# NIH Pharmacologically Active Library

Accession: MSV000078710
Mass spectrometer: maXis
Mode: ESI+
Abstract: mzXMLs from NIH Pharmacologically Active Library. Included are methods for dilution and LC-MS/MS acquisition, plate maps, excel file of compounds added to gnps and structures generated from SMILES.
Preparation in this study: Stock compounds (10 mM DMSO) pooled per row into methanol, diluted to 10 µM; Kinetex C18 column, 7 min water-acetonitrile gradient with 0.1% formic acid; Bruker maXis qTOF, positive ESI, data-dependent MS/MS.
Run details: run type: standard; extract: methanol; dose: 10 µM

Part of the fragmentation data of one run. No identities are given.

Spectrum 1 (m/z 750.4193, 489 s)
strong (>30%): 709.3788 710.3767 711.3776
medium (5-30%): 203.1218 213.0084 269.0935 344.8593 597.5578 631.4456 653.3188 693.3475 694.3545 695.3478 712.3774

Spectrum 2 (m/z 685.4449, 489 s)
strong (>30%): 108.0829 200.2332 226.9515 337.0901 337.8616 478.0345 513.2687 620.0731 643.4692 644.3884 683.4322 683.5140 683.5711 683.7637

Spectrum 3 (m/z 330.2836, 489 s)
strong (>30%): 240.2695 314.2420 315.2486 330.2801
medium (5-30%): 133.0735 186.1167 218.8693 231.2322 245.1827 262.0392 273.1572 298.2302 328.2077 328.2330

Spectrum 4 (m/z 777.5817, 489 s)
strong (>30%): 777.5701
medium (5-30%): 129.9921 144.0067 147.0608 199.1279 226.9503 322.2103 333.1116 370.4234 389.2555 429.5241 440.1486 468.3410 504.2723

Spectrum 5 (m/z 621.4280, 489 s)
strong (>30%): 141.1242 142.0597 172.9321 184.8932 199.0970 245.1204 262.9099 310.2165 311.3003 319.3479 339.3434 619.3817 619.4230 619.4785

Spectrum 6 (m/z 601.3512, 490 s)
strong (>30%): 98.9897 135.1157 137.0684 155.0569 226.9549 267.1939 319.7362 323.3980 366.2168 374.2606 448.2367 525.8312 581.3954 599.4019

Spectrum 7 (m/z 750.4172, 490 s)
strong (>30%): 413.2577 709.3785 710.3845 711.3797
medium (5-30%): 331.1535 621.0410 653.3054 653.9025 693.3424 694.3508 695.3558 709.8539 710.4648 712.3837

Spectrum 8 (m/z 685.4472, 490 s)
strong (>30%): 133.0875 147.0707 173.0161 204.1446 221.0807 315.2289 349.2610 384.3268 583.6483 647.4295 682.4852 683.4324 683.5236 683.6210

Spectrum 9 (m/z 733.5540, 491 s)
strong (>30%): 733.5470
medium (5-30%): 101.0488 108.0794 129.9877 225.1416 226.9459 244.1403 336.9008 348.2761 393.3159 453.9645 594.7258 670.9344 730.8628

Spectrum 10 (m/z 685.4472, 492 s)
strong (>30%): 685.4371
medium (5-30%): 118.8873 157.0857 184.1023 345.2294 349.2422 351.2686 375.2892 437.2394 474.7813 491.4127 546.0154 677.1036 683.4303

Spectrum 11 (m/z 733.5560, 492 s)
strong (>30%): 157.1007 208.1307 275.2701 399.2805 414.1390 495.8302 509.3450 552.3494 592.3785 615.3202 648.3613 655.3992 663.4232 713.6979

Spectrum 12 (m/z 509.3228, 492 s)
strong (>30%): 96.0816 131.0860 140.0836 196.0814 215.8151 239.1036 255.1712 339.1180 363.7942 491.2935 506.3329 507.3148 507.4646 507.7875

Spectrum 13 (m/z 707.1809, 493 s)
strong (>30%): 138.0859 223.2160 227.8669 285.0115 293.9970 300.0565 301.0475 357.0672 359.0269 361.0247 474.3990 495.2590 705.1832 705.4697

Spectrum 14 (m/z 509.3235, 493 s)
strong (>30%): 124.0704 190.8766 226.8855 256.1542 287.1693 299.2690 319.1557 325.2217 372.1836 398.8783 457.3027 466.3101 507.0559 507.3235

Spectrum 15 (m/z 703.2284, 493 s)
strong (>30%): 167.0552 225.0466 226.0408 267.0011 281.0492 285.0092 297.0764 299.0550 324.9921 341.0202 342.9915 355.0688 359.0305 371.0935

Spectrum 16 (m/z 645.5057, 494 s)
strong (>30%): 149.1270 158.9644 167.0186 175.9471 281.0987 296.9837 309.3057 329.0302 348.3905 362.9117 477.1514 544.3370 630.5543 643.7870

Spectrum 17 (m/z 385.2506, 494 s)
strong (>30%): 102.0128 160.9955 273.1194
medium (5-30%): 62.0568 79.0174 102.0514 104.0067 118.9719 146.0993 160.8697 162.9911 188.1396 274.1269 343.1649

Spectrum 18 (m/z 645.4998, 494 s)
strong (>30%): 645.4913
medium (5-30%): 184.1588 186.1248 250.1661 251.1523 281.2423 300.1649 304.9632 308.8929 569.5775 612.7451 643.3732 643.8782 643.9198

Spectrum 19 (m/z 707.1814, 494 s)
strong (>30%): 159.1377 175.1323 184.8914 185.1324 253.7295 282.0640 363.1734 368.3959 391.9211 416.2838 661.4400 703.4667 704.7448 705.4557

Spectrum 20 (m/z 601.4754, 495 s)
strong (>30%): 158.9659 165.1642 171.1204 189.1505 220.0339 226.9545 298.0652 328.1633 411.2718 490.5609 506.2632 529.2404 597.8692 599.3934

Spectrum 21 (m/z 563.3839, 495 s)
strong (>30%): 561.4005 563.3766
medium (5-30%): 105.0794 107.9696 208.1133 234.1467 300.1615 342.2070 357.1414 393.3329 481.2950 493.2625 499.0656 560.4093

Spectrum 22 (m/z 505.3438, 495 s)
strong (>30%): 148.1198 160.1108 168.1420 184.8968 275.1443 336.2174 353.2255 404.7991 415.2328 463.2899 468.2807 471.2961 473.5413 503.3249

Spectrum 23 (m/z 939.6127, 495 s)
strong (>30%): 219.1765 281.1894 483.8011 661.4004 937.5914
medium (5-30%): 149.9594 309.1208 359.8667 416.1831 494.2894 532.8831 579.7745 621.4230 932.6406

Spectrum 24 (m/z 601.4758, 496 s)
strong (>30%): 117.9387 168.9485 213.1453 254.8662 312.9714 328.1673 329.1711 341.2253 365.2175 382.1021 542.3479 554.3770 590.9218 591.0620

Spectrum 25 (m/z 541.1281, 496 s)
strong (>30%): 121.1090 134.0836 136.9589 149.0444 265.9591 266.0240 285.0271 343.0107 346.9587 350.2400 357.0819 394.2499 537.4090 538.4038

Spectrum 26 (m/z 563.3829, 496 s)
strong (>30%): 561.3912 563.3785
medium (5-30%): 122.0922 167.0730 177.1560 202.8528 325.7790 346.7956 370.2210 483.8011 514.6007 520.2961 525.3005 561.4907

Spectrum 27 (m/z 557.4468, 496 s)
strong (>30%): 557.4401
medium (5-30%): 107.9636 162.8679 176.0504 237.0278 261.1030 270.2772 311.2906 389.2588 447.3017 449.2401 512.3052 530.9048 554.3705

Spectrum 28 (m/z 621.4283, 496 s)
strong (>30%): 101.0568 135.0070 158.9620 211.1017 239.0884 242.9562 287.1412 311.2871 340.3549 352.9120 359.2440 413.2284 616.6147 619.4125

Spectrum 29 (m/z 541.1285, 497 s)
strong (>30%): 541.1227
medium (5-30%): 119.0848 124.0852 179.0923 184.8808 188.1125 215.0323 217.1974 281.0525 287.9071 427.3083 472.2478 538.3411 539.3391

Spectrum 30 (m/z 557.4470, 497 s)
strong (>30%): 557.4416
medium (5-30%): 111.1445 138.0908 140.1119 150.1324 184.8890 213.1685 222.1086 330.9289 379.1974 383.1765 436.3036 454.9231 555.3308

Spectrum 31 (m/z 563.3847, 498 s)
strong (>30%): 123.1191 143.0700 168.1422 276.8375 373.7947 391.2048 393.2111 523.3055 523.8202 526.2966 560.3862 560.6503 561.3914 561.4683

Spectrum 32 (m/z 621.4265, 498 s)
strong (>30%): 97.0968 139.1195 203.0200 249.1443 287.1454 324.1607 369.0155 387.4113 404.7476 405.1721 495.2631 545.8853 618.7513 619.4096

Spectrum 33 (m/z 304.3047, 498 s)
strong (>30%): 212.2349
medium (5-30%): 72.9737 91.0556 92.0607 107.0863 119.0760 120.0750 136.1121 144.0784 150.0957 172.1112 249.9552 287.2115 297.7835

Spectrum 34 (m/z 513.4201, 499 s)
strong (>30%): 513.4125
medium (5-30%): 123.1167 158.9695 178.1186 220.0664 226.8916 242.1443 269.8253 276.9829 325.8179 336.7906 409.2521 417.2428 418.3371

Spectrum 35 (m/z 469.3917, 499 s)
strong (>30%): 104.9733 119.0847 218.0986 219.0961 232.0804 237.1408 258.2225 279.0470 280.7452 287.1677 314.3068 355.2558 391.8225 427.2996

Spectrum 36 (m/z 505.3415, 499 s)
strong (>30%): 505.3368
medium (5-30%): 112.9561 151.8785 183.1123 197.9613 230.0835 241.1945 252.8838 270.8168 362.1577 372.8136 476.9342 484.4833 503.3588

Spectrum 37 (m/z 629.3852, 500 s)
strong (>30%): 129.9876 158.9595 285.0234 286.1973 312.1688 339.1764 370.2167 456.0102 496.2642 595.3610 625.3976 626.6575 627.5469 627.8588

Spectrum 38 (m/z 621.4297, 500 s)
strong (>30%): 139.0724 155.0691 189.1374 225.0487 226.1189 229.1517 233.2706 273.1540 456.1122 513.3727 520.3181 600.9003 618.9092 619.4032

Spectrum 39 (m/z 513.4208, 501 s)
strong (>30%): 135.1172 513.4170
medium (5-30%): 58.0018 172.8667 184.8888 184.9673 208.8778 213.9303 227.0566 227.9061 242.8480 282.8301 429.3222 482.2388

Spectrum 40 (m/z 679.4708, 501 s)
strong (>30%): 167.0548 217.1151 226.9516 262.9132 401.1077 517.5932 537.3945 537.7313 636.2852 645.3692 651.8065 677.4415 677.4614 677.4859

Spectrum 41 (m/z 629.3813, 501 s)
strong (>30%): 109.1038 169.2044 360.3231 401.2272 527.3832 545.3455 612.0655 619.4142 626.3851 626.5436 626.8916 627.3715 627.4075 627.5526

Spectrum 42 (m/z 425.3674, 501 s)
strong (>30%): 423.3199
medium (5-30%): 52.9119 154.9947 184.8915 237.0122 268.1280 275.1494 296.1613 301.1244 377.2578 385.2320 394.2907 407.2914 423.3715

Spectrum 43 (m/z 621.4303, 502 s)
strong (>30%): 151.0677 156.9659 167.0573 175.0328 227.1255 227.2035 253.9199 291.1545 362.7830 440.2239 495.2739 579.2609 618.5576 619.4131

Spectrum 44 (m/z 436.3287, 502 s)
strong (>30%): 184.8871 351.2145 356.1530 364.2221 380.2524 406.2741 420.2865 421.3137 422.3013
medium (5-30%): 119.0847 164.0585 182.8781 324.1948 339.4109

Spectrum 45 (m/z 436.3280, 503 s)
strong (>30%): 364.2290 380.2554 420.2904
medium (5-30%): 105.0732 119.0564 324.1985 337.1993 351.2202 365.2335 366.2376 381.2610 390.2376 406.2722 421.2880

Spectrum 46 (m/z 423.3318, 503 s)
strong (>30%): 391.2634 407.2931
medium (5-30%): 181.1514 197.1080 222.0222 294.7342 351.2330 366.2563 375.2239 377.2331 392.2595 393.2764 408.2912 416.1618

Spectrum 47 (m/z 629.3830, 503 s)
strong (>30%): 107.0841 233.2125 235.1465 243.9407 248.0643 354.9705 372.9013 387.2734 403.1587 409.1915 421.3791 576.4711 626.4021 627.4144

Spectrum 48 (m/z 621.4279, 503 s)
strong (>30%): 128.8621 158.9669 198.9425 207.0378 275.1540 284.8114 311.2935 359.6883 360.3530 383.1232 389.2578 423.2032 439.2112 581.3655

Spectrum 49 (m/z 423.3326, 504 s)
strong (>30%): 133.0848 187.1305 223.1236 264.0563 273.1698 284.0324 286.1428 337.2043 393.2728 394.2762 407.2862 408.2846 408.2907 421.3500

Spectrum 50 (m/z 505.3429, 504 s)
strong (>30%): 82.9991 146.0991 171.0576 174.1220 205.0720 210.1103 223.0879 276.0425 286.8131 334.1512 417.2577 438.2542 503.3110 503.3645

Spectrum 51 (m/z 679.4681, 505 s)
strong (>30%): 679.4638
medium (5-30%): 102.1357 177.1183 179.0971 237.1097 259.1792 284.8111 495.2483 631.4132 676.4637 676.6614 677.4359 677.4545 677.7905

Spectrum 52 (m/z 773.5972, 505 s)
strong (>30%): 219.1720 771.4768
medium (5-30%): 179.0651 197.0128 216.9299 220.1723 223.0611 249.1090 371.2237 438.2917 457.3531 498.3536 502.6682 576.0213

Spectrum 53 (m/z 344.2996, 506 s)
strong (>30%): 314.2500 328.2624 329.2686
medium (5-30%): 92.9259 189.1140 189.1454 190.1898 230.1503 231.1572 244.1634 245.1784 280.8571 315.2401 330.2692

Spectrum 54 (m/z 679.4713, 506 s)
strong (>30%): 197.9780 307.0032 434.7203 498.9809 543.4782 630.4542 635.4514 636.6009 644.0698 645.7427 676.4791 677.4417 677.4769 677.7706

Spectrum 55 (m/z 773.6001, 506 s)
strong (>30%): 219.1743 220.1732 226.9499
medium (5-30%): 119.0955 162.9463 200.1965 250.1345 325.9759 373.0863 549.3495 634.4133 667.2982 689.2545 771.4714

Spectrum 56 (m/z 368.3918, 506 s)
strong (>30%): 107.9716 144.0544 149.1235 172.1189 197.1080 198.0648 199.1278 199.9654 234.2227 254.1796 284.2943 332.2693 366.6635 368.3947

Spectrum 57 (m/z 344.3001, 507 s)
strong (>30%): 314.2446 328.2605 329.2579
medium (5-30%): 116.8369 202.1251 203.1365 216.1372 230.1558 231.1722 244.1689 289.9712 325.2514 328.1256 342.2336

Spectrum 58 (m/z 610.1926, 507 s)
strong (>30%): 147.0627 149.0461 221.0842 222.0877 239.0930 266.9960 268.9783 281.0495 299.0588 355.0729 356.0714 357.0672 400.9810 415.0417

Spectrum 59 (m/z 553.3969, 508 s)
strong (>30%): 551.3602 553.3912
medium (5-30%): 68.9802 115.9661 122.1143 124.0884 160.1062 184.8865 274.8908 385.1837 385.2133 550.6331 551.4150 551.6141

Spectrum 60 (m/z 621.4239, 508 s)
strong (>30%): 618.4139 621.4166
medium (5-30%): 148.9377 197.9786 244.8500 311.2874 502.4072 505.2695 553.3852 561.7780 583.3350 618.1730 619.3442 619.4183

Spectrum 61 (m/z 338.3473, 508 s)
strong (>30%): 93.0797 100.8589 110.0966 111.0791 121.1036 135.1172 137.1325 139.1138 143.1295 177.1630 186.1769 196.1123 222.2246 254.2853

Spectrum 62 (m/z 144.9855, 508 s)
strong (>30%): 103.9565 105.9573 119.0198 121.9661 131.9078 131.9602 132.0701
medium (5-30%): 54.9140 123.9621 131.9634

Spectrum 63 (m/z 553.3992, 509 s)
strong (>30%): 107.9657 109.0750 214.2103 278.8317 287.3172 351.8325 356.1088 447.0369 480.2532 534.9668 550.6227 551.3771 551.3882 551.6293

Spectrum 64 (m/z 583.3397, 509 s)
strong (>30%): 497.2834
medium (5-30%): 165.1109 317.1828 324.1754 334.1595 378.8104 442.2156 483.2675 498.2749 498.3086 499.2707 499.2989 581.3239 581.3602

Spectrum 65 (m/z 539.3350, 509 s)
strong (>30%): 497.2790 498.2799
medium (5-30%): 109.1082 109.8537 158.9574 285.9084 317.0764 342.0275 357.1461 385.1489 402.8683 441.2162 499.2755 537.2968

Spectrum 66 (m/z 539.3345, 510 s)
strong (>30%): 441.2169 497.2777 498.2822
medium (5-30%): 145.0861 184.8889 231.7745 385.1420 385.1487 442.2144 447.1204 499.2825 515.2913 537.3416 537.3807

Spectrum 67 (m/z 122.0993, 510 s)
strong (>30%): 106.0656 107.0730 122.0954
medium (5-30%): 75.0318 93.0584 107.0534 108.0689 108.0758 108.0819

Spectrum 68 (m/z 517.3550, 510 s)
strong (>30%): 251.0469 307.1086 363.1679 364.1677
medium (5-30%): 151.1462 177.1029 216.9247 245.1113 252.0569 253.0488 468.4148 477.3233 514.3295 514.5326

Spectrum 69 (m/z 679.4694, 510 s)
strong (>30%): 129.9906 181.1731 191.1883 216.9247 303.0307 455.1965 511.2535 603.3621 611.4359 623.3824 637.4056 676.4276 677.4333 677.9064

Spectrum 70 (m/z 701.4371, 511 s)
strong (>30%): 701.4325
medium (5-30%): 88.0233 122.1119 158.9615 161.1199 175.1193 194.9932 252.8682 271.1611 357.2321 680.4480 697.3942 699.4210 699.4748

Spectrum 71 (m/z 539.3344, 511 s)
strong (>30%): 441.2153 497.2816 498.2765
medium (5-30%): 126.0671 128.1179 134.9977 254.2470 318.8034 319.1030 492.2913 493.2765 498.3224 537.2643 537.3283

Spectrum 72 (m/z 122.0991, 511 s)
strong (>30%): 106.0669 107.0745 122.0991
medium (5-30%): 92.0513 102.8776 106.0899 107.8829 108.0782
weak (<5%): 83.9176

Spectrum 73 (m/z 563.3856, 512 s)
strong (>30%): 90.9737 117.0886 158.9698 226.9459 227.2008 252.8779 264.8858 277.0761 363.1664 369.2159 415.1686 561.4100 561.7019 561.8623

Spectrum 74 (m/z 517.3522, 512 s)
strong (>30%): 142.0670 158.9672 226.9519 251.0520 307.1151 341.2840 377.2003 445.2666 448.2787 514.4155 515.3493 515.4083
medium (5-30%): 166.0994 479.3155

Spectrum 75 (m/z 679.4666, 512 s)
strong (>30%): 511.2625 679.4611
medium (5-30%): 135.1227 141.0488 192.1826 281.0425 361.1590 399.1337 568.3093 606.4169 633.8984 653.1086 677.4787 677.5493

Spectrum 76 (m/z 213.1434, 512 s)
strong (>30%): 105.0673 129.0735 130.0558 168.0666 169.0804 170.0770 171.0582 171.0961 183.0887 184.0911 185.1016 195.0917 198.1161 213.1424

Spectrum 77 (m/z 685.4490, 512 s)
strong (>30%): 147.0636 158.9650 195.9672 197.1140 341.0060 342.0214 393.1717 420.0288 475.0244 494.8116 554.3674 656.2812 682.1212 683.4348

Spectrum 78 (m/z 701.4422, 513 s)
strong (>30%): 157.1059 187.0688 188.0418 226.9564 257.1242 303.1212 407.9015 583.8989 588.1871 628.9030 655.2881 698.4756 699.3344 699.4591

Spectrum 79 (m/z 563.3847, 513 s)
strong (>30%): 109.0978 111.1194 123.0332 158.9599 159.0779 159.1130 167.9928 226.9509 292.1784 490.3155 520.2784 521.3958 550.0466 561.3892

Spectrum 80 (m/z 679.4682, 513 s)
strong (>30%): 359.0369 399.1359 511.2640 679.4600
medium (5-30%): 117.0931 140.0815 181.1520 243.9602 365.2103 374.0300 389.2444 406.9093 512.2854 569.3274

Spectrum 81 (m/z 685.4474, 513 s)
strong (>30%): 133.0877 170.9647 200.9497 207.0213 222.0852 284.9957 285.0341 341.0161 359.0343 371.1633 559.1865 621.3987 626.3401 681.4983

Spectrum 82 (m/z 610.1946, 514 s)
strong (>30%): 147.0651 149.0478 221.0874 239.0945 241.0964 267.0010 281.0542 285.0075 299.0618 355.0684 356.0685 400.9789 418.9977 608.4220

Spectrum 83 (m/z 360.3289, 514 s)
strong (>30%): 83.0991 91.0553 103.0330 111.0584 122.0591 212.0684 226.9907 275.1194 305.2137 343.1688 358.3101 358.3802
medium (5-30%): 175.1087 268.2944

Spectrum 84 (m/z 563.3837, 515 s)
strong (>30%): 561.3981 563.3752
medium (5-30%): 226.9476 228.1316 282.2880 307.1744 323.2975 359.0060 373.2829 436.2493 444.3596 463.4097 509.3716 561.3567

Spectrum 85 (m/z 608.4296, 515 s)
strong (>30%): 147.0643 149.0459 167.0533 221.0882 239.0960 265.0172 266.9980 267.9993 281.0510 285.0094 299.0572 355.0705 400.9814 418.9921

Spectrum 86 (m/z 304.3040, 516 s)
strong (>30%): 212.2368
medium (5-30%): 91.0534 98.0954 154.0693 162.0330 168.0748 186.0894 195.9696 196.9683 247.0967 259.1315 284.1736 302.2477 302.2844

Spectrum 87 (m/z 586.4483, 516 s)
strong (>30%): 306.1212 362.1839 418.2463 474.3075 475.3187 530.3732
medium (5-30%): 158.9619 311.6728 402.0127 419.2518 454.9563 584.0269 584.3808 584.8881

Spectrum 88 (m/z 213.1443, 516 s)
strong (>30%): 100.9146 156.0833 169.0770 183.0902 184.0989 198.1223
medium (5-30%): 130.0487 144.0783 156.0913 170.0963 172.1122 189.0852 195.0943 196.1006

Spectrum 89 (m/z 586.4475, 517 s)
strong (>30%): 306.1243 362.1889 418.2479 419.2513 474.3117 530.3730
medium (5-30%): 226.0944 250.0597 282.1628 286.1450 295.1819 363.1887 475.3129 584.4061

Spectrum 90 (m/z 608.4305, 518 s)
strong (>30%): 221.0868 266.9997 281.0534 285.0056 288.9675 299.0609 317.0618 335.0674 355.0688 356.0695 605.3558 605.4330 606.4164
medium (5-30%): 245.1479

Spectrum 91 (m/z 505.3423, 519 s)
strong (>30%): 107.0860 136.1188 149.0633 166.0731 193.1045 253.1049 288.8965 289.1570 290.0071 330.2329 464.2872 503.3112 503.3484 503.4254
